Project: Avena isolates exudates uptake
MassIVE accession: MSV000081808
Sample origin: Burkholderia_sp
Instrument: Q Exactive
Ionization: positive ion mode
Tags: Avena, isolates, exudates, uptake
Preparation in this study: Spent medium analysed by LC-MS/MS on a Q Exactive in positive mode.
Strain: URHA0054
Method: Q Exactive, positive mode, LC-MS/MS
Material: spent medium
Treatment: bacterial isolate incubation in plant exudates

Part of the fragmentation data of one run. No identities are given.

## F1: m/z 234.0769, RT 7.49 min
57.071, 69
62.983, 90
112.074, 314
125.862, 85
144.994, 999
234.078, 796

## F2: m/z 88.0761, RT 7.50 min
70.066, 279
72.045, 26
72.082, 112
88.077, 999

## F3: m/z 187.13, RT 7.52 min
57.071, 18
70.066, 31
83.086, 150
88.022, 910
89.026, 18
104.993, 106
105.049, 30
130.939, 27
142.069, 26
169.097, 63
171.092, 34
187.127, 999

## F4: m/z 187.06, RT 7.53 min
83.086, 55
88.022, 367
104.993, 39
105.048, 9
130.841, 7
130.939, 14
142.069, 15
169.098, 10
171.092, 11
187.058, 999

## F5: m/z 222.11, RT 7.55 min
58.066, 648
90.056, 34
96.064, 35
98.977, 42
116.987, 35
119.050, 351
134.998, 45
136.062, 58
140.003, 32
149.061, 38
158.014, 59
163.040, 81
172.067, 36
172.924, 37
178.123, 999
179.127, 49
205.774, 38
216.140, 36

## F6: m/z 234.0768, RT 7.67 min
53.887, 35
61.097, 43
89.712, 52
107.585, 52
112.074, 361
144.993, 999
176.736, 52
197.509, 53
234.078, 673

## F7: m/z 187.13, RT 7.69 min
70.066, 23
83.086, 119
88.022, 842
104.993, 139
105.049, 27
126.038, 121
130.939, 62
142.033, 37
187.127, 999

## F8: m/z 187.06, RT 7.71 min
57.071, 6
83.086, 46
88.022, 287
104.993, 38
105.048, 8
126.038, 37
130.939, 11
142.069, 8
144.139, 10
187.058, 999

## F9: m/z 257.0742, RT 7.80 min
58.066, 197
60.045, 94
63.092, 17
70.023, 17
99.863, 16
123.118, 20
163.171, 19
183.077, 43
257.075, 999

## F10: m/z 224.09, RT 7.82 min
50.033, 17
54.901, 19
107.050, 49
120.045, 87
138.055, 27
161.060, 314
165.055, 50
165.841, 22
173.123, 24
194.082, 26
206.082, 300
208.804, 22
224.092, 999

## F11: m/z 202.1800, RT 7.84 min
61.077, 6
62.061, 63
101.108, 6
102.092, 165
114.056, 8
123.117, 5
133.050, 6
157.051, 8
179.978, 7
183.059, 8
184.171, 9
202.181, 999

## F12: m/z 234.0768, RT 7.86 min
53.996, 33
56.081, 30
88.023, 41
104.869, 36
112.074, 315
144.994, 999
234.077, 530

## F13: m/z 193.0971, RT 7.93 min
94.066, 34
98.866, 23
103.039, 27
122.061, 304
130.066, 999
131.070, 56
136.076, 322
146.060, 104
148.076, 866
149.060, 34
149.079, 35
150.056, 54
158.061, 480
164.071, 29
174.056, 42
176.071, 251
193.097, 102

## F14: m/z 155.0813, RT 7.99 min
58.066, 23
70.057, 22
71.941, 22
95.061, 806
131.962, 45
137.071, 999
149.973, 168
150.178, 27
155.082, 975

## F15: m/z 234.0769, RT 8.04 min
112.074, 457
118.135, 37
119.944, 34
144.993, 999
234.078, 629

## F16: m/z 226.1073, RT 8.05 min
56.051, 22
60.045, 999
90.056, 103
107.050, 37
190.087, 22
226.108, 156

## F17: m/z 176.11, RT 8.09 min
98.985, 57
129.105, 999
130.066, 239
140.080, 34
148.076, 246
149.023, 77
157.017, 38

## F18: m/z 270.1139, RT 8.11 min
60.045, 999
72.046, 26
86.042, 262
90.056, 242
103.056, 40
104.052, 505
107.050, 28
116.052, 45
119.893, 25
135.899, 29
191.232, 25
212.096, 99
252.105, 52
258.973, 24
270.116, 506

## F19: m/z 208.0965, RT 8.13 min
56.051, 245
60.046, 160
72.045, 262
74.061, 316
107.050, 757
121.065, 46
122.061, 47
133.065, 69
145.065, 167
147.045, 410
149.040, 38
160.076, 84
161.060, 45
162.092, 37
172.076, 59
190.087, 290
191.071, 67
208.097, 999

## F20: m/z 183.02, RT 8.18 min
63.027, 358
85.029, 111
121.006, 999

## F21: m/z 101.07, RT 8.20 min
55.055, 448
56.059, 41
59.061, 421
60.045, 24
74.061, 20
74.097, 49
83.086, 999
84.090, 155
101.072, 25

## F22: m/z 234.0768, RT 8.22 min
89.931, 29
112.074, 246
144.994, 999
161.029, 38
234.078, 637

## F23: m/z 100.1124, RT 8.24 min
55.055, 429
59.061, 172
83.086, 999
84.090, 43
100.113, 295

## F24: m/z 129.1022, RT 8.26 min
55.055, 16
56.051, 9
57.046, 9
57.071, 13
59.061, 10
72.082, 18
83.050, 9
83.061, 17
84.045, 32
84.082, 278
88.076, 15
98.072, 9
101.108, 9
111.082, 40
111.092, 72
112.076, 54
112.100, 10
129.103, 999

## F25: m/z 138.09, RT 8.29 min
93.071, 27
121.065, 999
122.061, 27
122.070, 60
138.092, 30

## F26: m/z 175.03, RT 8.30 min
67.055, 32
85.066, 129
86.069, 19
87.990, 17
88.022, 19
98.985, 270
102.100, 22
110.886, 21
120.163, 24
128.101, 37
129.022, 264
129.105, 437
130.066, 27
146.061, 45
148.076, 35
157.017, 684
175.027, 999

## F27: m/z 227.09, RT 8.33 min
56.051, 25
60.045, 999
61.049, 49
84.082, 21
90.056, 100
107.050, 45
147.045, 20
167.054, 105
190.087, 20
208.097, 25
227.087, 135

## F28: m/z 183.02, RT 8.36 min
63.027, 398
85.029, 123
121.006, 999

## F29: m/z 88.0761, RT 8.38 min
70.066, 273
71.069, 9
72.045, 33
72.082, 145
88.076, 999

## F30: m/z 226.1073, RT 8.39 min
60.045, 999
90.056, 89
107.050, 45
112.049, 21
147.044, 23
167.054, 107
190.087, 21
226.108, 170

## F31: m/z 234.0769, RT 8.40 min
107.095, 35
112.074, 335
144.993, 999
234.077, 722

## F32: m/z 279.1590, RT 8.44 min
57.071, 126
71.087, 46
104.993, 26
116.072, 174
136.076, 35
149.024, 999
150.027, 38
167.035, 113

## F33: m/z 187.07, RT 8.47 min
62.983, 37
83.086, 150
88.022, 999
104.993, 324
105.049, 27
105.126, 22
130.939, 30
142.069, 45
143.009, 91
169.061, 46
187.072, 966

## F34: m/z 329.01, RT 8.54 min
66.940, 22
89.075, 24
95.866, 28
98.985, 999
104.993, 205
132.847, 25
174.993, 318
176.990, 155
247.005, 133
251.000, 34
252.997, 46
264.927, 30
274.872, 28
319.130, 29

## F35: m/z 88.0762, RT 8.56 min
70.066, 301
72.045, 33
72.082, 175
88.077, 999

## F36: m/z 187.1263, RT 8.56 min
62.983, 78
83.086, 200
88.022, 999
104.993, 336
105.049, 69
130.939, 86
142.069, 42
143.009, 93
146.061, 30
169.061, 22
187.127, 864

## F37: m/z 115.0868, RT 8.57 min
60.018, 5
68.050, 11
69.071, 11
70.066, 149
71.050, 9
79.055, 20
80.050, 7
86.060, 6
88.077, 65
96.081, 8
97.077, 93
98.061, 167
99.064, 5
115.087, 999

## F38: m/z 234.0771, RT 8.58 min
58.012, 22
68.922, 25
112.074, 351
144.993, 999
231.091, 26
234.077, 598

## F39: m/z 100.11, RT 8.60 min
55.055, 412
56.966, 321
58.030, 46
58.066, 31
59.061, 780
70.051, 31
71.953, 144
72.082, 32
83.086, 999
100.113, 355

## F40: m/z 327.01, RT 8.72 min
74.921, 36
75.102, 34
98.985, 999
174.993, 601
251.001, 166

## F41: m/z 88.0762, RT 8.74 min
70.066, 271
72.045, 30
72.082, 194
88.077, 999

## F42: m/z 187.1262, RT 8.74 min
83.087, 150
88.022, 999
104.993, 375
105.049, 34
130.939, 35
142.069, 23
143.008, 31
187.127, 947

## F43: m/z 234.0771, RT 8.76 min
65.061, 23
88.022, 25
112.074, 290
116.146, 23
144.994, 999
234.078, 547

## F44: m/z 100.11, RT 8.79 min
55.055, 424
56.087, 26
56.966, 306
58.030, 37
59.061, 999
71.953, 212
75.054, 27
83.086, 785
100.113, 241

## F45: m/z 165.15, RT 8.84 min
62.983, 34
88.107, 642
101.009, 64
102.092, 44
119.020, 338
120.102, 71
121.976, 21
124.025, 98
133.128, 36
137.030, 119
142.035, 999
143.036, 134
148.127, 515
160.046, 174
161.047, 35

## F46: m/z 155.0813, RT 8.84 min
95.061, 378
109.077, 26
131.962, 22
137.071, 999
138.075, 45
149.972, 38
155.082, 443

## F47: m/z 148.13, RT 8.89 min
57.035, 38
65.040, 116
88.107, 999
89.110, 31
93.034, 35
98.037, 25
101.067, 20
102.092, 20
105.035, 23
121.029, 722
123.965, 36
148.128, 815

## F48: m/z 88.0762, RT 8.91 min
70.066, 270
72.045, 37
72.082, 186
88.077, 999

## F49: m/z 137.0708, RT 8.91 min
95.061, 999
109.077, 76
137.071, 800

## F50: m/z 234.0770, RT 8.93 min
88.023, 31
112.074, 264
144.994, 999
187.849, 35
234.078, 624

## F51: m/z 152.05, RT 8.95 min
53.071, 17
58.066, 200
59.074, 259
59.907, 20
80.051, 25
143.892, 24
152.048, 999

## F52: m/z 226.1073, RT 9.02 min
52.930, 20
60.045, 999
62.983, 42
90.056, 124
114.962, 51
147.045, 26
184.100, 32
209.130, 358
226.108, 159

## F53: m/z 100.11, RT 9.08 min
55.055, 452
56.051, 60
56.966, 443
59.061, 999
71.062, 42
71.953, 214
83.086, 958
95.908, 32
100.113, 329

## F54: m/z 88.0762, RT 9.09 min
70.066, 311
71.069, 9
72.045, 33
72.082, 242
88.077, 999

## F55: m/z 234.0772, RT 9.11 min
62.977, 30
112.074, 297
144.993, 999
234.077, 610

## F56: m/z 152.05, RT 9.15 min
50.017, 20
54.903, 19
58.066, 160
59.074, 184
65.092, 23
70.927, 21
134.060, 38
152.048, 999

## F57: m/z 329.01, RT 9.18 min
96.997, 24
98.985, 999
104.993, 124
174.993, 326
176.989, 137
275.992, 29

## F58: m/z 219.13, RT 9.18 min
60.082, 324
160.061, 999
204.950, 32
205.159, 53

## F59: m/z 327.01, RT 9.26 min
98.985, 999
174.992, 594
251.001, 201
277.887, 35
312.120, 37

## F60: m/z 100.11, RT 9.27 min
55.055, 385
56.050, 32
56.966, 309
58.962, 29
59.061, 999
60.045, 42
69.967, 22
71.061, 39
71.953, 187
72.082, 37
83.061, 32
83.086, 817
85.021, 25
100.113, 313

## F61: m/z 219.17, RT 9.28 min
60.082, 216
102.092, 25
114.056, 30
160.061, 999
161.065, 24
203.144, 31
205.158, 26

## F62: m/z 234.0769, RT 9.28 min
82.975, 20
112.074, 303
144.993, 999
145.996, 28
234.077, 677

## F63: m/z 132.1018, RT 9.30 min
58.066, 24
59.074, 17
60.045, 29
65.939, 13
69.071, 11
72.045, 18
72.082, 123
73.030, 12
81.116, 10
86.097, 23
91.056, 14
105.071, 14
114.092, 135
132.102, 999

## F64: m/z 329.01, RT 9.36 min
87.015, 26
98.985, 999
165.877, 28
166.073, 245
174.992, 307
176.990, 116
178.968, 27
247.004, 41
251.002, 40
252.998, 60

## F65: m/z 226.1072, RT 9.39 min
56.050, 24
60.045, 999
72.045, 23
90.056, 180
100.113, 32
107.050, 37
114.962, 40
147.043, 30
226.108, 215

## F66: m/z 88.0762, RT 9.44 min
70.066, 300
72.045, 30
72.082, 231
88.077, 999

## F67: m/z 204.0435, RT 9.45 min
57.071, 50
100.076, 36
101.018, 999
149.024, 698
157.050, 34
157.076, 97
158.118, 28
163.969, 121
181.980, 50
204.044, 564

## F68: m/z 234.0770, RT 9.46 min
112.074, 336
112.117, 21
144.993, 999
234.078, 621

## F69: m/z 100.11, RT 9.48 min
55.055, 418
56.966, 284
58.030, 31
59.061, 999
60.045, 33
71.953, 211
72.882, 26
83.086, 903
100.113, 253

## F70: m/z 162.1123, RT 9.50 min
55.055, 47
72.045, 18
73.066, 179
84.082, 93
90.056, 241
102.092, 470
103.040, 13
105.034, 61
120.966, 12
144.103, 18
162.113, 999

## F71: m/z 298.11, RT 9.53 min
70.042, 25
85.029, 33
92.863, 28
102.999, 27
130.939, 70
136.062, 999
167.054, 134
187.002, 278
239.087, 113
273.782, 34
274.976, 53
292.985, 65

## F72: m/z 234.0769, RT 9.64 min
112.074, 280
144.994, 999
163.004, 23
234.077, 555

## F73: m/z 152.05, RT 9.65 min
58.066, 149
59.074, 253
93.071, 20
111.021, 20
134.060, 34
135.030, 90
152.048, 999

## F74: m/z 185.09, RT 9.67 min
62.090, 18
101.951, 23
102.969, 22
119.009, 19
120.978, 18
125.071, 95
149.071, 415
167.082, 644
168.085, 28
172.082, 20
185.093, 999
